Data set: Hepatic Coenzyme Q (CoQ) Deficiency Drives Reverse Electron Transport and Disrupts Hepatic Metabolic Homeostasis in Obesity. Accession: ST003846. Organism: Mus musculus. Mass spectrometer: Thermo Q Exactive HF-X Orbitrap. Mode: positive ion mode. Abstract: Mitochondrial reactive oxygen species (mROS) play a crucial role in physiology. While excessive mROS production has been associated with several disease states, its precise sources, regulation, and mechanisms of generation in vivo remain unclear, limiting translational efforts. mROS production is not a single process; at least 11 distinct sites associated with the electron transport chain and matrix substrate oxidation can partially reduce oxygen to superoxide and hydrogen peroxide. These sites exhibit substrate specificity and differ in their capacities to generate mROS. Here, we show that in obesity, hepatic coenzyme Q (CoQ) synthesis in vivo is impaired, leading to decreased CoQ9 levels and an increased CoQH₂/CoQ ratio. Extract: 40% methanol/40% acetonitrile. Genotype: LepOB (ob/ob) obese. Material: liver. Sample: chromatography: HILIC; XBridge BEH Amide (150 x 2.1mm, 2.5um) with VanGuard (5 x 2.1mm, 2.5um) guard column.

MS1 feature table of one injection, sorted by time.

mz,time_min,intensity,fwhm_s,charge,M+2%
87.092,16.22,1.9e4,217,-,-
85.052,16.22,1.7e4,149,-,-
143.014,16.22,1.5e4,141,-,-
174.973,16.25,8.0e4,140,-,-
359.026,16.25,6.2e4,151,-,-
344.114,16.25,1.6e4,79,-,-
161.024,16.37,6.6e4,140,-,-
130.967,16.40,4.9e4,343,-,-
183.063,16.47,2.0e4,162,-,-
226.081,16.52,3.1e4,185,-,-
132.965,16.54,2.8e4,188,-,-
114.069,16.54,1.8e4,31,-,-
155.107,16.54,1.5e4,145,-,-
243.158,16.59,2.3e4,8,-,-
95.086,16.64,1.8e4,159,-,-
114.114,16.68,1.6e4,25,-,-
154.086,16.68,1.6e4,161,-,-
89.072,16.73,3.7e4,510,-,-
332.953,16.73,1.6e4,132,-,-
100.076,16.75,3.8e4,171,-,-
274.894,16.77,2.5e4,155,-,-
114.069,16.82,1.8e4,22,-,-
200.059,16.82,1.5e4,159,-,-
83.086,16.89,3.1e4,220,-,-
157.123,16.89,2.6e4,155,-,-
403.151,16.89,1.8e4,60,-,-
431.165,16.89,1.6e4,105,-,-
131.086,16.98,4.7e4,168,-,-
114.114,16.98,1.8e4,73,-,-
329.005,17.01,2.5e4,179,-,-
72.082,17.01,2.1e4,86,-,-
121.029,17.01,1.7e4,87,-,-
325.143,17.01,1.6e4,144,-,-
200.201,17.01,1.5e4,171,-,-
114.069,17.07,1.8e4,9,-,-
102.034,17.10,1.5e4,10,-,-
113.060,17.15,2.7e4,168,-,-
327.008,17.17,2.6e4,181,-,-
225.110,17.17,2.4e4,143,-,-
245.079,17.22,2.4e4,155,-,-
167.049,17.22,1.6e4,42,-,-
113.071,17.24,1.9e4,206,-,-
175.144,17.31,4.4e4,46,-,-
170.118,17.33,1.8e4,169,-,-
211.094,17.40,2.2e4,163,-,-
101.116,17.42,3.4e4,353,-,-
195.100,17.45,2.2e4,124,-,-
302.144,17.52,3.2e4,98,-,-
316.905,17.61,2.6e4,137,-,-
294.923,17.61,2.5e4,36,-,-
136.950,17.61,1.5e4,120,-,-
114.069,17.64,1.8e4,27,-,-
208.991,17.66,3.5e4,137,-,-
115.089,17.66,2.0e4,181,-,-
286.968,17.66,2.0e4,73,-,-
172.133,17.66,1.8e4,132,-,-
75.056,17.66,1.7e4,151,-,-
274.932,17.68,8.4e4,114,-,-
163.076,17.68,6.3e4,171,-,-
149.060,17.68,5.1e4,158,-,-
119.086,17.68,4.1e4,169,-,-
317.978,17.68,2.7e4,29,-,-
233.175,17.68,2.3e4,36,-,-
318.976,17.68,2.2e4,135,-,-
251.047,17.68,1.9e4,12,-,-
84.045,17.68,1.8e4,184,-,-
229.050,17.71,1.6e5,151,-,-
91.055,17.71,9.2e4,95,-,-
263.056,17.71,7.1e4,162,-,-
247.227,17.71,5.4e4,33,-,-
420.332,17.71,4.6e4,28,1,-
276.196,17.71,3.3e4,88,-,-
241.006,17.71,2.6e4,147,-,-
228.196,17.71,2.4e4,127,-,-
394.956,17.71,2.1e4,107,-,-
124.059,17.71,1.9e4,161,-,-
287.222,17.71,1.7e4,82,-,-
221.139,17.71,1.5e4,67,-,-
313.144,17.73,1.8e5,24,1,-
124.087,17.73,6.9e4,92,-,-
171.138,17.73,6.0e4,151,-,-
195.088,17.73,5.1e4,172,-,-
259.061,17.73,4.2e4,159,-,-
199.170,17.73,3.2e4,142,-,-
221.090,17.73,2.6e4,158,-,-
353.266,17.73,2.2e4,21,-,-
210.074,17.73,2.2e4,189,-,-
151.123,17.75,1.8e5,290,-,-
316.979,17.75,1.8e5,134,-,-
231.066,17.75,1.1e5,153,1,-
335.125,17.75,6.9e4,76,-,-
352.909,17.75,4.3e4,117,-,-
303.087,17.75,2.1e4,179,-,-
239.070,17.75,1.5e4,35,-,-
239.128,17.78,2.2e4,155,-,-
399.347,17.78,1.8e4,97,-,-
218.937,17.78,1.5e4,86,-,-
393.298,17.80,1.6e5,14,1,-
388.342,17.80,3.5e4,14,-,-
338.342,17.82,4.2e4,11,-,-
152.127,17.82,1.8e4,201,-,-
114.069,17.82,1.5e4,8,-,-
158.154,17.84,6.5e4,290,-,-
441.298,17.84,4.5e4,10,-,-
259.191,17.84,1.8e4,14,-,-
125.071,17.84,1.6e4,209,-,-
207.149,17.84,1.5e4,35,-,-
301.141,17.87,1.5e5,167,-,-
419.316,17.87,3.8e4,13,-,-
316.188,17.87,3.5e4,78,-,-
136.073,17.89,8.8e4,148,-,-
315.087,17.89,2.6e4,84,-,-
255.157,17.89,2.6e4,28,-,-
277.201,17.89,1.7e4,49,-,-
182.118,17.89,1.5e4,77,-,-
302.103,17.89,1.5e4,55,-,-
128.107,17.92,5.0e4,538,-,-
278.903,17.92,3.3e4,90,-,-
106.066,17.92,1.5e4,62,-,-
358.368,17.94,1.8e5,14,1,-
338.870,17.94,1.8e4,69,-,-
344.114,17.94,1.6e4,80,-,-
114.070,17.94,1.5e4,40,-,-
157.084,17.96,2.7e4,72,-,-
396.916,17.96,1.5e4,57,-,-
142.123,17.99,4.7e4,197,-,-
149.931,17.99,3.4e4,97,-,-
187.999,17.99,2.9e4,127,-,-
165.102,18.01,2.1e4,92,-,-
193.144,18.01,2.0e4,336,-,-
240.918,18.01,1.6e4,74,-,-
188.958,18.01,1.5e4,82,-,-
287.092,18.04,2.7e4,78,-,-
233.201,18.04,2.6e4,29,-,-
156.138,18.04,2.6e4,153,-,-
261.110,18.04,2.2e4,101,-,-
134.097,18.06,2.6e4,168,-,-
120.081,18.10,1.4e5,85,1,-
219.186,18.10,2.2e4,37,-,-
178.142,18.13,2.1e4,181,-,-
191.154,18.20,8.0e4,150,-,-
256.300,18.24,1.6e5,23,1,-
205.170,18.24,5.3e4,51,-,-
165.139,18.34,6.8e4,171,1,-
242.973,18.39,4.1e4,96,-,-
177.139,18.41,1.5e5,102,-,-
619.527,18.41,2.8e4,24,1,-
194.079,18.44,3.2e4,126,-,-
400.887,18.46,1.9e4,58,-,-
148.112,18.48,1.6e4,72,-,-
382.877,18.50,2.1e4,55,-,-
251.056,18.50,2.0e4,81,-,-
302.940,18.50,1.6e4,73,-,-
647.559,18.60,5.1e4,31,1,-
322.910,18.60,2.4e4,91,-,-
264.955,18.65,1.9e4,106,-,-
265.116,18.75,5.6e4,150,-,-
148.095,18.75,2.0e4,156,-,-
175.123,18.82,6.0e4,153,-,-
180.175,18.82,1.7e4,151,-,-
330.986,18.84,2.5e4,66,-,-
145.015,18.84,2.1e4,17,-,-
140.107,18.84,1.8e4,48,-,-
275.945,18.86,2.6e4,65,-,-
277.943,18.86,2.4e4,60,-,-
240.056,18.88,1.0e5,106,-,-
255.075,18.88,3.4e4,78,-,-
213.153,18.88,1.8e4,85,-,-
210.899,18.91,1.6e5,45,-,-
227.035,18.91,7.9e4,70,-,-
293.102,18.91,1.6e4,68,-,-
278.938,18.98,6.4e4,64,-,-
365.872,18.98,3.2e4,58,-,-
295.098,18.98,3.0e4,65,-,-
304.899,18.98,2.7e4,93,-,-
164.991,18.98,2.6e4,77,-,-
147.977,18.98,2.4e4,56,-,-
145.014,18.98,2.4e4,32,-,-
195.172,18.98,1.9e4,77,-,-
175.083,18.98,1.6e4,96,-,-
210.899,19.00,1.4e5,31,-,-
256.070,19.00,1.1e5,106,1,-
240.181,19.00,4.1e4,96,-,-
212.897,19.03,1.3e5,81,-,-
242.054,19.03,4.8e4,100,-,-
129.052,19.03,4.5e4,160,-,-
104.959,19.03,2.7e4,42,-,-
328.988,19.03,2.5e4,65,-,-
171.993,19.03,2.1e4,59,-,-
204.058,19.03,1.7e4,11,-,-
196.885,19.03,1.7e4,35,-,-
354.820,19.03,1.6e4,35,-,-
324.846,19.05,1.8e5,61,-,-
326.844,19.05,8.1e4,60,-,-
162.993,19.05,5.5e4,96,-,-
267.885,19.05,4.7e4,41,-,-
220.895,19.05,3.9e4,43,-,-
214.895,19.05,3.0e4,68,-,-
413.778,19.05,2.1e4,59,-,-
356.818,19.07,2.4e4,42,-,-
144.951,19.07,2.0e4,7,-,-
281.082,19.07,1.7e4,41,-,-
322.848,19.09,1.3e5,61,-,-
343.004,19.09,6.3e4,74,-,-
236.916,19.09,6.3e4,77,-,-
345.002,19.09,6.3e4,66,-,-
265.887,19.09,4.6e4,41,-,-
229.034,19.09,3.5e4,60,-,-
124.087,19.14,7.6e4,28,-,-
194.886,19.14,5.3e4,71,-,-
222.893,19.14,2.9e4,51,-,-
363.874,19.14,2.5e4,65,-,-
144.950,19.14,2.4e4,52,-,-
122.970,19.14,1.7e4,66,-,-
297.096,19.14,1.5e4,37,-,-
181.033,19.16,1.2e5,38,-,-
758.570,19.16,1.6e4,105,-,-
234.918,19.19,1.0e5,104,-,-
192.888,19.19,6.6e4,67,-,-
367.871,19.19,1.5e4,58,-,-
786.601,19.21,1.6e4,62,-,-
325.849,19.21,1.6e4,48,-,-
195.174,19.24,1.7e4,24,-,-
195.073,19.26,1.8e4,105,-,-
174.082,19.31,1.0e5,149,-,-
190.957,19.35,1.7e4,18,-,-
705.583,19.40,6.7e4,102,1,-
122.097,19.40,3.4e4,199,-,-
701.631,19.40,3.1e4,135,-,-
149.931,19.45,3.4e4,21,-,-
154.947,19.45,3.3e4,106,-,-
188.958,19.45,1.9e4,20,-,-
111.922,19.45,1.7e4,94,-,-
239.081,19.45,1.6e4,68,-,-
124.087,19.47,7.9e4,28,-,-
157.170,19.47,1.7e4,79,-,-
147.931,19.50,4.0e4,28,-,-
341.872,19.50,1.9e4,27,-,-
195.074,19.54,1.6e4,17,-,-
152.949,19.59,6.5e4,167,-,-
239.083,19.66,1.6e4,17,-,-
168.946,19.69,4.4e4,163,-,-
133.076,19.69,1.7e4,66,-,-
239.216,19.69,1.5e4,157,-,-
202.922,19.71,8.4e4,36,-,-
211.181,19.81,1.7e4,228,-,-
241.032,19.88,1.9e4,101,-,-
167.154,19.88,1.6e4,44,-,-
700.628,19.93,5.4e4,152,-,-
177.139,19.96,1.3e5,113,-,-
198.971,19.96,4.5e4,140,-,-
186.185,19.96,1.7e4,70,-,-
216.982,19.98,1.8e4,125,-,-
153.139,20.00,1.6e4,79,-,-
742.657,20.05,2.4e4,128,-,-
218.016,20.05,1.5e4,53,-,-
96.958,20.15,9.2e4,57,-,-
192.138,20.15,2.5e4,31,-,-
206.118,20.15,2.2e4,131,-,-
150.128,20.15,2.1e4,125,-,-
238.964,20.17,1.8e4,125,-,-
274.910,20.20,2.1e4,77,-,-
196.181,20.30,6.3e4,23,1,-
239.997,20.30,2.0e4,106,-,-
264.943,20.40,1.9e4,121,-,-
741.654,20.45,4.2e4,160,-,-
308.886,20.47,1.6e4,93,-,-
195.172,20.55,1.5e4,70,-,-
101.108,20.57,2.6e4,36,-,-
116.107,20.85,2.8e4,70,-,-
143.118,20.96,1.6e4,34,-,-
88.113,21.24,1.5e4,66,-,-
139.972,21.32,2.3e4,42,-,-
170.129,21.47,5.9e4,20,-,-
117.114,21.54,2.2e4,30,-,-
216.028,21.61,1.6e4,26,-,-
120.982,21.68,6.5e4,24,-,-
198.055,21.68,3.3e4,24,-,-
339.874,21.68,2.0e4,38,-,-
239.032,21.68,1.9e4,22,-,-
293.966,21.68,1.6e4,79,-,-
341.228,21.70,1.2e5,22,1,-
157.029,21.70,5.5e4,25,-,-
140.031,21.70,2.4e4,25,-,-
175.039,21.70,2.2e4,17,-,-
356.901,21.70,2.0e4,17,-,-
394.875,21.70,1.8e4,20,-,-
271.964,21.72,7.4e4,18,-,-
203.035,21.72,6.4e4,32,-,-
305.942,21.72,5.4e4,18,-,-
385.254,21.72,4.2e4,18,-,-
180.033,21.72,3.6e4,21,-,-
358.899,21.72,3.2e4,14,-,-
122.980,21.72,2.6e4,25,-,-
307.940,21.72,1.9e4,15,-,-
429.281,21.72,1.7e4,14,-,-
303.945,21.75,5.6e4,17,-,-
276.934,21.75,1.9e4,17,-,-
278.932,21.75,1.7e4,17,-,-
209.915,21.75,1.7e4,22,-,-
205.034,21.77,3.2e4,31,-,-
291.968,21.77,1.6e4,84,-,-
254.938,21.79,3.6e4,41,-,-
